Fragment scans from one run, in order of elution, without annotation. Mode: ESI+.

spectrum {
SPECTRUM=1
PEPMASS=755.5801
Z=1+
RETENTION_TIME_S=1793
#mz | intensity
570.5970 | 81
186.0670 | 112
185.0721 | 266
184.1280 | 1000
}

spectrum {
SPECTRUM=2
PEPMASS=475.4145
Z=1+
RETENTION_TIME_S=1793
#mz | intensity
419.2471 | 66
363.1600 | 368
307.1060 | 117
251.0180 | 42
205.1271 | 41
166.9910 | 46
163.0820 | 80
149.0040 | 416
121.1060 | 41
107.1320 | 1000
}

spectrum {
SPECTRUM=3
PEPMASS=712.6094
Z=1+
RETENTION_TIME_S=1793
#mz | intensity
571.5350 | 1000
570.6080 | 79
566.5190 | 47
565.6351 | 47
537.5021 | 722
508.1940 | 48
467.3560 | 54
464.6581 | 68
453.9351 | 63
453.3460 | 631
439.2961 | 771
425.3970 | 55
412.3570 | 52
313.2180 | 55
183.9521 | 46
125.0320 | 84
95.0621 | 143
83.0110 | 69
}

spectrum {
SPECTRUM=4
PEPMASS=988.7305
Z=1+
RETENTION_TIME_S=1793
#mz | intensity
900.1290 | 261
856.8480 | 316
848.6750 | 405
847.8271 | 262
770.4930 | 404
720.5800 | 575
705.6160 | 293
646.8290 | 276
628.6401 | 1000
616.6761 | 417
531.2060 | 284
504.7550 | 305
429.4520 | 354
401.2271 | 490
345.2140 | 277
265.8801 | 325
184.0090 | 630
165.0610 | 329
}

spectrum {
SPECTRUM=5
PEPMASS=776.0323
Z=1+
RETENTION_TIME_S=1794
#mz | intensity
718.1430 | 140
593.9800 | 77
581.0521 | 78
544.8640 | 86
516.7420 | 90
512.8311 | 154
511.8690 | 64
485.8240 | 106
471.0740 | 69
470.7310 | 75
428.8280 | 89
386.6760 | 68
358.8030 | 66
186.1131 | 264
185.0990 | 301
184.0910 | 1000
142.1350 | 93
86.1041 | 106
}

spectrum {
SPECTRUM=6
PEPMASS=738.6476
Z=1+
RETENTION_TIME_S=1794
#mz | intensity
681.5970 | 57
599.4611 | 147
313.2630 | 65
186.1550 | 90
185.1900 | 261
184.0430 | 1000
86.0220 | 44
}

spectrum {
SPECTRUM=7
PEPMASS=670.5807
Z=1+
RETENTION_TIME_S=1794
#mz | intensity
394.4590 | 132
366.3340 | 1000
75.9801 | 48
}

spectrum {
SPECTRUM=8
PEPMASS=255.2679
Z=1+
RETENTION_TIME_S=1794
#mz | intensity
213.1230 | 269
199.1240 | 762
195.1030 | 344
171.1720 | 231
159.0010 | 243
157.0320 | 238
142.0681 | 281
121.0570 | 354
109.1440 | 370
107.0660 | 219
98.9761 | 243
95.0720 | 307
85.0000 | 224
83.1170 | 512
71.0680 | 327
69.0170 | 715
56.8990 | 1000
54.9701 | 339
}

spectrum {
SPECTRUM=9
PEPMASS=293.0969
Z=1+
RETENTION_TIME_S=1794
#mz | intensity
275.1241 | 61
236.9750 | 81
233.1700 | 47
197.1100 | 178
163.0170 | 58
149.0630 | 276
142.9511 | 48
123.0340 | 1000
121.0340 | 61
104.9761 | 45
100.9720 | 792
97.0720 | 71
95.1300 | 71
84.9990 | 82
83.1001 | 57
59.0611 | 110
57.0090 | 84
54.9871 | 57
}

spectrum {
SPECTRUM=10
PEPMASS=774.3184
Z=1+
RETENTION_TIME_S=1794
#mz | intensity
717.5571 | 60
593.6021 | 122
571.5630 | 46
316.3510 | 69
315.2921 | 65
186.0880 | 108
185.0770 | 261
184.1120 | 1000
146.8990 | 63
86.0841 | 55
}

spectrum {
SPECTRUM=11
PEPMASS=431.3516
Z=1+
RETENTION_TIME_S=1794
#mz | intensity
413.0690 | 190
361.2240 | 392
360.8161 | 432
342.9910 | 240
221.1360 | 243
207.0910 | 225
189.0761 | 147
177.0220 | 136
166.9641 | 1000
165.0610 | 441
150.9501 | 233
133.0501 | 230
123.0660 | 312
118.9870 | 244
91.0921 | 163
85.0960 | 161
72.9550 | 376
71.0101 | 206
}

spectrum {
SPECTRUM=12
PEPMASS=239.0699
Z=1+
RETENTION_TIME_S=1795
#mz | intensity
239.0710 | 1000
221.0641 | 526
193.2110 | 95
179.1180 | 86
165.0650 | 122
162.9780 | 118
133.0470 | 105
123.0410 | 151
119.0250 | 100
109.0540 | 107
105.0350 | 248
95.0360 | 159
90.9930 | 388
89.0640 | 209
81.0410 | 117
73.0141 | 264
68.9890 | 87
57.0330 | 265
}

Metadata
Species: Homo sapiens
Instrument: Orbitrap Eclipse
Material: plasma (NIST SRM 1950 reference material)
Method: MS/MS in quadrupole linear ion trap
Title: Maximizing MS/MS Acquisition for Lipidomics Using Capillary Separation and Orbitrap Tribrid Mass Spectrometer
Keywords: lipidomics, nanoLC, tribrid instrument
MassIVE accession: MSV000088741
